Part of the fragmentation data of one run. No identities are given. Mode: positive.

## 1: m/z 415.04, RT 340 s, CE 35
mz[301.05] = 3 | mz[326.98] = 84 | mz[344.41] = 7
mz[345.07] = 5 | mz[370.84] = 7 | mz[371.92] = 5
mz[373.84] = 3 | mz[377.03] = 3 | mz[379.03] = 8
mz[387.56] = 4 | mz[395.10] = 4 | mz[396.26] = 8
mz[396.91] = 100 | mz[399.26] = 4 | mz[414.85] = 9

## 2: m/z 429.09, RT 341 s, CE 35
mz[341.02] = 100 | mz[358.07] = 5 | mz[358.88] = 6
mz[374.84] = 8 | mz[382.92] = 4 | mz[384.18] = 4
mz[384.96] = 6 | mz[387.92] = 6 | mz[392.99] = 10
mz[409.14] = 5 | mz[410.81] = 99 | mz[411.75] = 16
mz[412.95] = 5

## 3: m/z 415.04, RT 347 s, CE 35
mz[320.88] = 6 | mz[327.05] = 91 | mz[344.67] = 8
mz[357.00] = 3 | mz[368.90] = 5 | mz[370.86] = 9
mz[373.83] = 4 | mz[378.95] = 8 | mz[394.87] = 5
mz[396.83] = 100 | mz[397.75] = 9 | mz[399.12] = 8
mz[414.87] = 12

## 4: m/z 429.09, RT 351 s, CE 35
mz[292.85] = 3 | mz[314.88] = 4 | mz[340.98] = 99
mz[343.09] = 3 | mz[358.43] = 8 | mz[374.83] = 15
mz[382.53] = 3 | mz[384.19] = 3 | mz[384.98] = 6
mz[393.04] = 12 | mz[401.11] = 4 | mz[409.18] = 4
mz[410.79] = 100 | mz[411.79] = 9

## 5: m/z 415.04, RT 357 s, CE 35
mz[320.87] = 5 | mz[326.96] = 100 | mz[344.79] = 7
mz[370.93] = 7 | mz[371.80] = 4 | mz[378.71] = 6
mz[394.75] = 5 | mz[396.20] = 10 | mz[396.89] = 87
mz[397.92] = 9 | mz[399.06] = 8 | mz[415.02] = 6

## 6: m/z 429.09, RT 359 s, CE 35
mz[341.07] = 96 | mz[358.30] = 8 | mz[374.87] = 16
mz[384.90] = 8 | mz[392.10] = 3 | mz[392.92] = 9
mz[402.89] = 3 | mz[408.88] = 5 | mz[410.04] = 3
mz[410.83] = 100 | mz[411.82] = 11 | mz[428.85] = 13

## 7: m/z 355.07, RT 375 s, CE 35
mz[267.04] = 100 | mz[284.88] = 16 | mz[336.90] = 34
mz[339.10] = 5 | mz[354.88] = 5

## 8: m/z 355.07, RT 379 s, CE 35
mz[267.08] = 100 | mz[284.86] = 15 | mz[336.89] = 42
mz[337.86] = 4 | mz[339.06] = 4

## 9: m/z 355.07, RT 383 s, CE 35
mz[267.01] = 100 | mz[284.93] = 18 | mz[310.98] = 3
mz[336.85] = 39 | mz[339.18] = 5 | mz[354.88] = 5

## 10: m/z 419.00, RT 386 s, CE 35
mz[325.05] = 4 | mz[328.90] = 4 | mz[329.90] = 3
mz[372.95] = 4 | mz[375.03] = 4 | mz[398.90] = 5
mz[400.30] = 11 | mz[400.96] = 100 | mz[401.98] = 4
mz[403.12] = 14 | mz[418.73] = 7

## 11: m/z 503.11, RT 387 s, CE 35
mz[281.15] = 23 | mz[337.15] = 4 | mz[366.94] = 4
mz[408.79] = 6 | mz[412.94] = 4 | mz[414.85] = 5
mz[417.09] = 3 | mz[418.82] = 4 | mz[456.84] = 10
mz[458.81] = 12 | mz[459.75] = 7 | mz[464.86] = 3
mz[467.04] = 9 | mz[482.99] = 9 | mz[484.79] = 100
mz[485.85] = 13

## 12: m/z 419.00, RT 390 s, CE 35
mz[373.02] = 3 | mz[377.78] = 4 | mz[380.79] = 4
mz[382.93] = 6 | mz[399.14] = 4 | mz[400.37] = 12
mz[401.02] = 100 | mz[401.94] = 8 | mz[403.06] = 18
mz[418.80] = 9

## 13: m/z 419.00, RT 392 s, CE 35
mz[329.95] = 4 | mz[375.03] = 4 | mz[399.05] = 4
mz[400.89] = 100 | mz[401.83] = 5 | mz[403.05] = 10
mz[418.98] = 6

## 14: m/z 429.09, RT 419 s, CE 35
mz[341.08] = 100 | mz[358.16] = 5 | mz[358.83] = 4
mz[410.92] = 8

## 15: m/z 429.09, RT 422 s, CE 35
mz[341.08] = 100 | mz[358.06] = 6 | mz[410.71] = 7

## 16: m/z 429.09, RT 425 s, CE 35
mz[340.98] = 100 | mz[358.67] = 10 | mz[410.99] = 11

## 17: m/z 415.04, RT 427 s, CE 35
mz[326.92] = 100 | mz[344.69] = 7 | mz[398.85] = 3

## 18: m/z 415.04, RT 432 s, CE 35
mz[326.98] = 100 | mz[344.63] = 10 | mz[396.88] = 15
mz[399.03] = 7

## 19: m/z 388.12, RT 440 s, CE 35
mz[185.12] = 10 | mz[202.99] = 46 | mz[208.02] = 100
mz[226.11] = 76 | mz[229.32] = 3 | mz[243.16] = 7
mz[244.28] = 5 | mz[251.16] = 5 | mz[286.00] = 7
mz[290.82] = 5 | mz[297.97] = 8 | mz[303.15] = 3
mz[324.97] = 6 | mz[329.22] = 7 | mz[331.28] = 6
mz[342.89] = 5 | mz[343.99] = 6 | mz[349.92] = 4
mz[351.94] = 3 | mz[357.86] = 7 | mz[369.02] = 8
mz[370.01] = 44 | mz[370.94] = 11 | mz[387.93] = 12

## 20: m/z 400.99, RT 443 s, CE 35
mz[382.10] = 6 | mz[383.06] = 16 | mz[384.97] = 100
mz[386.06] = 26 | mz[386.99] = 5

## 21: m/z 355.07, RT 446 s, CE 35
mz[267.02] = 100 | mz[284.90] = 13 | mz[336.90] = 8

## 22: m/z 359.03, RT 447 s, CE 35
mz[268.99] = 9 | mz[269.98] = 10 | mz[270.94] = 5
mz[287.95] = 4 | mz[314.05] = 4 | mz[314.93] = 5
mz[323.14] = 9 | mz[327.01] = 15 | mz[330.89] = 4
mz[340.22] = 12 | mz[340.97] = 100 | mz[342.01] = 7

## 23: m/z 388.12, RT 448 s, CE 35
mz[226.15] = 6 | mz[273.88] = 4 | mz[293.28] = 6
mz[294.00] = 7 | mz[294.97] = 5 | mz[300.89] = 4
mz[302.08] = 4 | mz[307.86] = 6 | mz[328.27] = 4
mz[329.77] = 4 | mz[344.04] = 13 | mz[345.07] = 6
mz[346.93] = 6 | mz[351.97] = 3 | mz[355.93] = 8
mz[357.96] = 5 | mz[360.96] = 4 | mz[367.82] = 5
mz[369.23] = 12 | mz[369.85] = 100 | mz[370.83] = 43
mz[387.87] = 16

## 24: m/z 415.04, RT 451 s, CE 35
mz[300.89] = 16 | mz[320.86] = 8 | mz[327.03] = 100
mz[344.45] = 8 | mz[345.11] = 4 | mz[396.76] = 27
mz[397.67] = 13 | mz[398.85] = 4 | mz[414.78] = 4

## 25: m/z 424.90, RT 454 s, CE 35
mz[158.99] = 100 | mz[310.09] = 3 | mz[311.04] = 5
mz[330.03] = 5 | mz[330.95] = 21 | mz[379.91] = 4
mz[380.91] = 3 | mz[406.10] = 13 | mz[406.89] = 37
mz[424.82] = 4

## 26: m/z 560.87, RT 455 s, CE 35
mz[158.86] = 10 | mz[267.01] = 4 | mz[288.89] = 6
mz[372.02] = 3 | mz[374.29] = 8 | mz[416.75] = 6
mz[418.18] = 5 | mz[423.95] = 14 | mz[424.97] = 50
mz[442.25] = 7 | mz[446.05] = 17 | mz[447.08] = 29
mz[466.84] = 52 | mz[472.09] = 4 | mz[481.90] = 5
mz[483.72] = 6 | mz[486.22] = 9 | mz[500.69] = 7
mz[502.40] = 5 | mz[513.73] = 5 | mz[515.83] = 3
mz[516.85] = 25 | mz[524.85] = 5 | mz[539.94] = 4
mz[542.25] = 83 | mz[542.91] = 100 | mz[543.87] = 5
mz[560.74] = 9

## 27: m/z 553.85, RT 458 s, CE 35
mz[158.97] = 24 | mz[280.91] = 10 | mz[351.29] = 6
mz[407.88] = 10 | mz[417.13] = 19 | mz[417.91] = 10
mz[422.21] = 8 | mz[434.31] = 7 | mz[438.10] = 9
mz[438.97] = 19 | mz[439.89] = 37 | mz[441.52] = 7
mz[456.12] = 6 | mz[458.80] = 26 | mz[460.08] = 22
mz[465.05] = 6 | mz[473.24] = 7 | mz[493.29] = 8
mz[495.99] = 5 | mz[505.14] = 5 | mz[508.54] = 12
mz[509.84] = 6 | mz[511.03] = 4 | mz[524.35] = 6
mz[525.99] = 7 | mz[535.03] = 58 | mz[535.92] = 100
mz[553.54] = 13

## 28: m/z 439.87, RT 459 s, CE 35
mz[158.95] = 95 | mz[297.15] = 4 | mz[304.04] = 11
mz[305.12] = 17 | mz[323.11] = 4 | mz[325.93] = 22
mz[327.04] = 16 | mz[328.99] = 3 | mz[343.73] = 5
mz[345.94] = 12 | mz[346.91] = 12 | mz[347.59] = 4
mz[352.13] = 4 | mz[355.11] = 10 | mz[364.05] = 5
mz[379.24] = 4 | mz[394.49] = 7 | mz[395.58] = 4
mz[396.91] = 21 | mz[399.79] = 4 | mz[405.68] = 6
mz[408.48] = 8 | mz[412.72] = 6 | mz[417.84] = 5
mz[421.93] = 97 | mz[422.93] = 100 | mz[424.05] = 25
mz[439.90] = 6

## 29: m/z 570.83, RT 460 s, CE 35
mz[291.03] = 10 | mz[423.21] = 5 | mz[424.90] = 5
mz[436.07] = 16 | mz[436.91] = 25 | mz[454.08] = 8
mz[456.62] = 4 | mz[457.91] = 17 | mz[458.94] = 55
mz[472.13] = 10 | mz[474.95] = 6 | mz[477.33] = 11
mz[478.17] = 15 | mz[478.88] = 38 | mz[492.22] = 10
mz[495.24] = 12 | mz[497.84] = 4 | mz[526.75] = 5
mz[528.05] = 13 | mz[529.11] = 10 | mz[531.82] = 6
mz[537.40] = 5 | mz[541.30] = 5 | mz[542.37] = 8
mz[553.96] = 36 | mz[554.88] = 100 | mz[555.71] = 31
mz[570.93] = 4

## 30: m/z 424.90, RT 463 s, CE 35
mz[158.88] = 100 | mz[311.07] = 6 | mz[329.88] = 6
mz[331.05] = 13 | mz[380.87] = 6 | mz[405.96] = 8
mz[406.94] = 38

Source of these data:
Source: Homo sapiens
Mass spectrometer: Thermo LTQ XL
Method: gel loaded with 175ug_Peptide
Material: sweat
Treatment: exercise on treadmill
Fraction: gel slice 12
Run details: chromatography: Reversed phase; Easy-Spray PepMap 50µm x 150µm, 100Å, 2µm
Study: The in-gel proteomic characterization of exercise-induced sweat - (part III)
